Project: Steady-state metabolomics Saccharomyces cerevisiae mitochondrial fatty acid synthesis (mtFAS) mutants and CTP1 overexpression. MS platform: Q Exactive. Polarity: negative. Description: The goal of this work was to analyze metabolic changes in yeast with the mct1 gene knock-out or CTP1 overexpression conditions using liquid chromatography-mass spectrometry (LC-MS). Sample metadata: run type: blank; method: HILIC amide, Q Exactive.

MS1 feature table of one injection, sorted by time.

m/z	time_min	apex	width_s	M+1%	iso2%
156.032	4.02	1.6e6	1	-	-
114.010	4.02	1.3e6	8	-	-
103.018	4.02	1.2e6	2	-	-
91.013	4.02	9.0e5	9	-	-
151.099	4.02	1.4e6	4	-	-
131.041	4.04	2.8e6	1	-	-
135.945	4.04	9.8e5	8	-	-
281.248	4.04	8.8e5	4	-	-
81.046	4.05	2.7e6	5	-	-
108.034	4.05	1.3e6	5	-	-
106.049	4.05	9.5e5	3	-	-
131.041	4.06	3.1e6	2	-	-
134.047	4.06	8.7e5	3	-	-
307.106	4.06	8.7e5	18	-	-
106.037	4.07	1.8e6	2	-	-
103.018	4.07	9.8e5	3	-	-
132.040	4.08	2.9e6	6	-	-
99.020	4.09	4.2e6	12	-	-
97.005	4.09	2.7e6	5	-	-
124.015	4.09	2.1e6	2	-	-
103.018	4.09	9.5e5	4	-	-
82.030	4.11	4.3e6	1	-	-
81.046	4.12	2.9e6	3	-	-
133.056	4.13	1.1e6	4	-	-
134.895	4.14	3.4e6	2	-	-
112.986	4.14	1.4e6	2	-	-
106.045	4.15	2.9e6	1	-	-
121.056	4.15	1.5e6	4	-	-
81.046	4.16	2.6e6	6	-	-
142.016	4.16	8.8e5	3	-	-
133.056	4.18	1.0e6	2	-	-
131.041	4.19	3.6e6	2	-	-
106.046	4.19	2.2e6	3	-	-
123.032	4.19	1.8e6	3	-	-
121.056	4.19	1.6e6	2	-	-
106.005	4.19	1.0e6	3	-	-
106.049	4.19	8.8e5	3	-	-
106.045	4.19	3.9e6	2	-	-
156.032	4.19	1.3e6	4	-	-
90.013	4.19	1.1e6	3	-	-
